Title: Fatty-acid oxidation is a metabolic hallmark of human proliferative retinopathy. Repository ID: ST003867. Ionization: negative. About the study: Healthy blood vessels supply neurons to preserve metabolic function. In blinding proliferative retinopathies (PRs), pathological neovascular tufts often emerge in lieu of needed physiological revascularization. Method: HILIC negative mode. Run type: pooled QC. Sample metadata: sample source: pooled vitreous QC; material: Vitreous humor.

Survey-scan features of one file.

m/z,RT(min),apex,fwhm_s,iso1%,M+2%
156.991,5.93,3.5e6,90,-,-
142.020,5.93,1.8e6,3,-,-
89.024,5.96,2.6e6,2,-,-
142.020,5.97,1.9e6,6,-,-
89.024,6.00,2.6e6,4,-,-
175.043,6.08,2.3e7,9,-,-
89.024,6.08,2.4e6,2,-,-
89.024,6.11,2.2e6,1,-,-
89.024,6.15,2.2e6,3,-,-
89.024,6.17,2.2e6,2,-,-
94.981,6.22,5.8e6,2,-,-
89.024,6.25,2.1e6,3,-,-
94.981,6.26,5.5e6,3,-,-
89.024,6.29,2.0e6,4,-,-
94.981,6.34,5.8e6,8,-,-
175.043,6.36,2.4e7,49,-,-
89.024,6.38,2.1e6,5,-,-
94.981,6.44,6.3e6,5,-,-
89.024,6.44,2.0e6,2,-,-
89.024,6.51,1.9e6,10,-,-
94.981,6.61,6.2e6,9,-,-
89.024,6.64,1.8e6,3,-,-
94.981,6.76,6.2e6,11,-,-
89.024,6.82,2.0e6,1,-,-
89.024,6.84,1.9e6,1,-,-
155.002,6.85,1.9e6,118,-,-
155.002,6.90,1.8e6,3,-,-
155.002,6.99,1.9e6,6,-,-
89.024,7.03,1.9e6,4,-,-
94.981,7.05,6.7e6,15,-,-
174.041,7.05,1.4e7,5,-,-
155.002,7.05,2.0e6,5,-,-
161.046,7.08,3.8e6,5,7,1
89.024,7.08,1.8e6,2,-,-
155.002,7.09,1.8e6,1,-,-
175.043,7.11,2.1e7,5,-,-
131.035,7.14,2.2e6,3,7,-
173.958,7.17,2.7e6,117,-,-
155.002,7.17,1.8e6,3,3,-
155.002,7.19,1.8e6,2,-,-
89.024,7.19,1.8e6,1,-,-
73.029,7.21,3.2e6,2,4,-
117.019,7.21,3.2e7,5,4,-
73.029,7.25,2.5e6,2,-,-
155.002,7.25,2.1e6,3,-,-
175.043,7.25,2.0e7,5,-,-
155.002,7.26,2.1e6,3,-,-
89.024,7.26,1.9e6,6,-,-
133.014,7.28,2.1e7,5,4,1
115.004,7.28,4.5e6,6,5,-
89.024,7.31,2.0e6,4,-,-
147.030,7.32,8.3e6,5,-,-
89.024,7.36,1.8e6,3,-,-
155.002,7.37,2.0e6,4,-,-
94.981,7.37,7.2e6,15,-,-
155.002,7.39,2.0e6,1,-,-
94.981,7.41,7.4e6,9,-,-
155.002,7.41,2.2e6,3,-,-
76.970,7.42,1.7e6,27,-,-
87.045,7.48,3.1e6,4,4,-
89.024,7.48,1.8e6,4,-,-
103.004,7.48,2.3e6,4,3,-
175.043,7.52,2.2e7,41,-,-
155.002,7.52,2.1e6,5,-,-
155.002,7.54,2.0e6,1,-,-
155.002,7.58,2.0e6,3,-,-
165.041,7.59,2.0e6,6,-,-
89.024,7.60,1.7e6,3,-,-
155.002,7.64,2.2e6,3,-,-
155.002,7.72,2.3e6,20,3,-
96.960,7.73,7.9e6,2,-,-
76.970,7.76,1.9e6,7,-,-
88.988,7.77,3.3e6,2,-,-
173.009,7.77,2.9e6,64,-,-
171.066,7.77,1.7e6,6,-,-
94.981,7.77,8.4e6,7,-,-
88.988,7.78,3.8e6,2,2,1
96.960,7.79,1.9e7,5,-,-
89.024,7.84,1.8e6,10,4,-
76.970,8.00,1.8e6,1,-,-
175.043,8.01,2.1e7,11,-,-
94.981,8.01,7.9e6,1,-,-
76.970,8.08,1.8e6,1,-,-
76.970,8.12,1.8e6,6,-,-
175.043,8.17,2.1e7,7,-,-
165.019,8.17,6.1e6,6,9,-
121.030,8.17,2.8e6,6,8,-
94.981,8.20,7.9e6,12,-,-
76.970,8.20,1.9e6,2,-,-
94.981,8.26,8.6e6,4,-,-
94.981,8.31,7.9e6,3,-,-
76.970,8.34,2.0e6,2,-,-
76.970,8.37,1.8e6,2,-,-
175.043,8.38,2.0e7,17,-,-
94.981,8.39,8.3e6,2,-,-
76.970,8.42,1.8e6,2,-,-
76.970,8.45,2.0e6,3,-,-
94.981,8.50,8.7e6,7,-,-
175.043,8.53,1.9e7,1,-,-
96.970,8.53,1.9e6,2,-,-
76.970,8.56,2.0e6,3,-,-
94.981,8.56,9.6e6,4,-,-
96.970,8.56,2.1e6,2,1,-
175.043,8.61,1.9e7,11,-,-
94.981,8.62,8.7e6,5,-,-
76.970,8.64,1.9e6,2,-,-
76.970,8.66,1.9e6,2,-,-
76.970,8.68,2.1e6,1,-,-
94.981,8.68,8.6e6,3,-,-
94.981,8.75,7.8e6,1,-,-
76.970,8.76,1.9e6,6,-,-
175.043,8.81,1.9e7,9,-,-
76.970,8.89,2.0e6,3,-,-
116.929,8.91,2.5e6,1,-,-
175.043,8.92,1.9e7,5,-,-
94.981,8.92,9.3e6,8,-,-
194.906,8.92,3.0e6,14,-,-
116.929,8.93,2.2e6,1,-,-
76.970,8.93,2.0e6,4,-,-
116.929,8.95,2.3e6,1,-,-
116.929,8.97,2.2e6,7,-,-
76.970,9.01,2.0e6,3,-,-
76.970,9.05,2.2e6,3,-,-
94.981,9.05,9.7e6,2,-,-
175.043,9.08,1.7e7,20,-,-
76.970,9.08,1.9e6,2,-,-
76.970,9.12,2.1e6,1,-,-
94.981,9.19,9.9e6,8,-,-
155.002,9.19,2.9e6,82,-,-
76.970,9.29,2.1e6,7,-,-
232.979,9.30,1.9e6,115,-,-
76.970,9.32,2.2e6,6,-,-
94.981,9.33,9.3e6,3,-,-
172.958,9.34,5.1e7,118,-,-
175.043,9.34,1.6e7,6,-,-
174.955,9.34,3.5e6,54,-,-
232.925,9.35,9.3e6,63,-,-
154.947,9.35,8.4e6,127,-,-
173.958,9.36,5.1e6,115,-,-
292.892,9.37,2.0e6,47,-,-
94.981,9.38,9.2e6,2,-,-
191.010,9.43,3.8e6,4,-,-
141.017,9.43,4.8e6,6,-,-
112.012,9.43,2.6e6,1,-,-
85.029,9.44,3.3e6,2,-,-
94.981,9.45,4.8e6,4,-,-
191.011,9.46,4.2e6,7,-,-
112.012,9.46,3.4e6,3,-,-
85.029,9.46,3.4e6,2,-,-
217.003,9.49,3.8e6,17,-,-
111.009,9.50,6.5e7,14,-,-
191.020,9.50,5.9e8,14,7,1
173.009,9.50,1.0e7,15,8,-
87.009,9.50,8.8e6,6,4,-
129.019,9.52,7.6e6,14,-,-
85.029,9.52,3.4e6,2,-,-
112.012,9.52,3.4e6,1,-,-
191.011,9.53,4.1e6,4,7,-
191.012,9.54,4.3e6,5,7,-
112.012,9.54,3.3e6,7,-,-
85.029,9.56,2.9e6,1,-,-
191.027,9.57,3.1e6,14,-,-
85.029,9.58,2.6e6,4,-,-
141.017,9.62,4.7e6,7,-,-
191.013,9.64,2.5e6,2,-,-
129.020,9.67,1.9e6,2,-,-
89.024,9.67,1.8e6,2,-,-
175.043,9.68,1.1e7,5,-,-
111.009,9.69,7.8e6,2,-,-
141.017,9.71,5.1e6,51,-,-
89.024,9.72,1.9e6,2,-,-
89.024,9.74,1.8e6,7,-,-
175.043,9.76,1.4e7,30,-,-
94.981,9.76,7.6e6,29,-,-
111.009,9.81,2.2e6,2,-,-
85.029,9.83,3.9e6,2,5,-
111.009,9.83,2.4e6,1,-,-
173.009,9.85,1.1e7,5,7,1
129.019,9.85,9.4e6,5,-,-
85.029,9.85,4.1e6,3,-,-
111.009,9.85,2.5e6,1,-,-
89.024,9.88,1.8e6,3,4,-
310.036,9.91,2.5e6,11,-,-
173.958,10.12,5.7e6,32,-,-
94.981,10.16,7.5e6,6,-,-
175.043,10.23,1.2e7,21,-,-
76.970,10.23,1.7e6,4,-,-
94.981,10.35,8.0e6,1,-,-
94.981,10.41,8.5e6,8,-,-
154.947,10.50,8.9e6,62,-,-
141.017,10.51,3.9e6,11,-,-
94.981,10.55,9.0e6,2,-,-
94.981,10.56,8.9e6,1,-,-
76.970,10.56,1.8e6,7,-,-
175.043,10.58,1.1e7,8,-,-
343.046,10.63,4.3e6,7,18,3
94.981,10.69,8.5e6,3,-,-
141.017,10.69,3.7e6,3,-,-
76.970,10.71,1.8e6,2,-,-
94.981,10.76,8.0e6,3,-,-
94.981,10.83,9.2e6,2,-,-
141.017,10.83,3.8e6,10,-,-
76.970,10.84,1.8e6,5,-,-
94.981,10.85,8.5e6,3,-,-
76.970,10.86,1.8e6,1,-,-
172.958,10.91,6.4e7,325,-,-
175.043,10.91,1.0e7,24,-,-
94.981,10.91,9.6e6,4,-,-
173.957,10.91,6.5e6,86,-,-
141.017,10.91,3.6e6,6,-,-
76.970,10.93,1.8e6,2,-,-
141.017,11.07,3.3e6,7,-,-
94.981,11.07,8.9e6,6,-,-
76.970,11.07,1.8e6,2,-,-
175.043,11.09,8.7e6,71,-,-
292.946,11.09,2.3e6,266,-,-
141.017,11.14,3.2e6,7,6,-
94.981,11.17,9.2e6,6,-,-
76.970,11.17,1.7e6,4,-,-
94.981,11.23,8.9e6,5,-,-
174.955,11.25,4.2e6,318,-,-
94.981,11.34,9.1e6,5,0,1
233.924,11.34,2.5e6,263,-,-
141.017,11.41,3.1e6,14,-,-
232.979,11.41,2.5e6,318,-,-
94.981,11.44,8.4e6,6,-,-
94.981,11.57,8.3e6,3,-,-
94.981,11.61,8.7e6,3,-,-
141.017,11.61,2.7e6,3,-,-
141.017,11.64,2.7e6,2,-,-
94.981,11.70,8.7e6,2,-,-
141.017,11.70,2.6e6,3,-,-
141.017,11.73,2.5e6,3,-,-
94.981,11.77,8.1e6,1,-,-
419.089,11.79,1.9e6,10,-,-
94.981,11.79,8.5e6,3,-,-
94.981,11.83,8.1e6,3,-,-
141.017,11.84,2.6e6,6,-,-
310.902,11.86,5.9e6,208,-,-
232.925,11.86,1.7e7,264,-,-
292.892,11.86,6.4e6,209,-,-
141.017,11.89,2.6e6,7,-,-
94.981,11.90,8.2e6,8,-,-
94.981,11.99,8.2e6,4,-,-
141.017,12.04,2.3e6,1,-,-
141.017,12.05,2.4e6,2,-,-
94.981,12.06,8.6e6,3,-,-
370.869,12.11,3.1e6,174,-,-
94.981,12.12,8.4e6,8,-,-
141.017,12.13,2.4e6,3,-,-
141.017,12.16,2.2e6,2,-,-
141.017,12.24,2.3e6,6,-,-
141.017,12.33,2.2e6,1,-,-
175.043,12.34,6.6e6,24,-,-
94.981,12.35,8.3e6,10,-,-
141.017,12.35,2.4e6,3,-,-
94.981,12.39,8.7e6,5,-,-
141.017,12.43,2.2e6,2,-,-
94.981,12.44,8.9e6,2,-,-
94.981,12.46,7.3e6,1,-,-
141.017,12.50,2.1e6,1,-,-
94.981,12.52,8.3e6,3,-,-
94.981,12.56,8.2e6,4,-,-
94.981,12.61,8.3e6,3,-,-
141.017,12.62,2.2e6,4,-,-
141.017,12.68,2.0e6,2,-,-
120.022,12.70,1.5e7,8,1,-
329.031,12.70,4.0e6,8,20,3
142.017,12.70,8.3e6,8,-,-
164.012,12.71,7.2e6,8,2,-
120.523,12.71,2.4e6,8,-,-
141.017,12.71,2.1e6,4,3,-
94.981,12.71,7.8e6,5,-,-
94.981,12.79,7.9e6,3,-,-
141.017,12.80,2.1e6,4,-,-
94.981,12.84,8.2e6,4,-,-
141.017,12.94,2.0e6,4,-,-
141.017,12.98,2.0e6,2,-,-
141.017,12.99,2.0e6,1,-,-
175.043,13.03,6.2e6,23,-,-
141.017,13.03,2.1e6,4,-,-
94.981,13.05,7.2e6,2,-,-
141.017,13.09,2.1e6,2,-,-
94.981,13.10,6.2e6,2,-,-
141.017,13.14,1.9e6,3,-,-
141.017,13.16,2.0e6,4,-,-
141.017,13.25,1.9e6,4,-,-
141.017,13.31,1.9e6,3,5,2
94.981,13.32,7.9e6,1,-,-
175.043,13.32,6.4e6,21,-,-
141.017,13.39,1.9e6,3,-,-
94.981,13.39,7.5e6,4,0,-
94.981,13.49,7.7e6,6,-,-
141.017,13.61,1.9e6,2,-,-
94.981,13.75,7.9e6,2,-,-
141.017,13.75,1.9e6,4,-,-
141.017,13.81,1.7e6,4,-,-
175.043,13.84,1.0e7,27,-,-
94.981,13.84,7.8e6,2,-,-
173.958,13.84,6.0e6,216,-,-
155.002,13.87,4.0e6,301,-,-
94.981,13.90,8.5e6,2,-,-
141.017,13.95,1.8e6,5,-,-
76.970,13.96,1.7e6,5,-,-
94.981,13.96,9.1e6,4,-,-
94.981,13.98,9.1e6,3,-,-
94.981,14.01,8.6e6,1,-,-
141.017,14.05,1.8e6,4,-,-
76.970,14.07,1.8e6,2,-,-
94.981,14.09,9.3e6,6,-,-
248.973,14.11,1.8e6,29,-,-
76.970,14.12,1.8e6,4,-,-
141.017,14.12,1.7e6,2,-,-
94.981,14.15,9.1e6,2,-,-
94.981,14.18,8.4e6,1,-,-
76.970,14.19,1.8e6,1,-,-
89.024,14.31,2.0e6,13,-,-
89.024,14.34,2.0e6,2,-,-
94.981,14.37,7.5e6,1,-,-
175.043,14.37,2.2e7,53,-,-
141.017,14.40,1.9e6,15,-,-
94.981,14.41,6.9e6,7,-,-
141.017,14.44,1.8e6,3,-,-
89.024,14.49,2.2e6,8,-,-
141.017,14.49,2.0e6,2,-,-
94.981,14.50,6.0e6,1,-,-
89.024,14.52,2.0e6,2,-,-
94.981,14.53,6.0e6,8,-,-
141.017,14.53,2.1e6,5,-,-
89.024,14.57,2.0e6,3,-,-
141.017,14.63,2.2e6,4,-,-
89.024,14.67,2.2e6,3,-,-
141.017,14.69,2.1e6,7,-,-
89.024,14.71,2.5e6,3,-,-
255.233,14.71,4.9e6,6,17,-
89.024,14.73,2.6e6,1,-,-
89.024,14.75,2.9e6,1,-,-
175.043,14.76,1.9e7,2,-,-
89.024,14.78,3.6e6,2,-,-
141.017,14.78,2.1e6,3,-,-
89.024,14.81,3.5e6,4,-,-
248.973,14.83,1.1e7,14,2,-
141.017,14.89,2.0e6,5,-,-
89.024,14.91,3.0e6,1,-,-
175.043,14.91,2.0e7,9,-,-
89.024,14.93,2.6e6,4,-,-
141.017,14.93,2.2e6,2,-,-
141.017,14.96,2.0e6,2,-,-
89.024,14.99,2.1e6,1,-,-
141.017,14.99,2.0e6,3,-,-
141.017,15.04,2.1e6,3,-,-
89.024,15.04,1.9e6,3,-,-
175.043,15.07,2.1e7,9,-,-
141.017,15.08,2.0e6,3,-,-
76.970,15.10,1.8e6,8,-,-
175.043,15.15,2.1e7,5,-,-
141.017,15.15,2.0e6,4,-,-
94.981,15.18,6.5e6,16,-,-
76.970,15.21,2.1e6,4,-,-
76.970,15.23,2.4e6,1,-,-
141.017,15.23,2.0e6,3,-,-
76.970,15.26,2.6e6,2,-,-
175.043,15.28,2.4e7,12,-,-
141.017,15.28,2.0e6,4,-,-
94.981,15.29,7.2e6,7,-,-
76.970,15.29,2.7e6,2,-,-
94.981,15.32,7.3e6,3,-,-
76.970,15.32,2.3e6,1,-,-
141.017,15.35,1.7e6,3,-,-
94.981,15.38,7.5e6,5,-,-
76.970,15.40,3.1e6,4,-,-
94.981,15.44,7.8e6,17,-,-
76.970,15.54,3.5e6,4,-,-
90.986,15.54,2.0e6,2,1,-
175.043,15.58,2.4e7,2,-,-
90.986,15.58,2.1e6,2,-,-
76.970,15.58,3.6e6,3,-,-
76.970,15.63,3.6e6,1,-,-
76.970,15.68,3.9e6,2,-,-
175.043,15.71,2.7e7,7,-,-
175.043,15.74,2.6e7,1,-,-
76.970,15.76,4.3e6,6,-,-
123.012,15.76,3.8e6,18,-,-
90.986,15.80,2.9e6,14,1,-
175.043,15.80,2.7e7,2,-,-
76.970,15.86,4.3e6,3,-,-
175.043,15.88,2.7e7,5,-,-
76.970,15.88,4.1e6,2,-,-
76.970,15.94,4.4e6,3,-,-
108.996,15.94,1.4e7,2,-,-
175.043,15.96,2.8e7,3,-,-
168.963,15.96,2.2e6,35,-,-
123.012,15.96,4.9e6,11,-,-
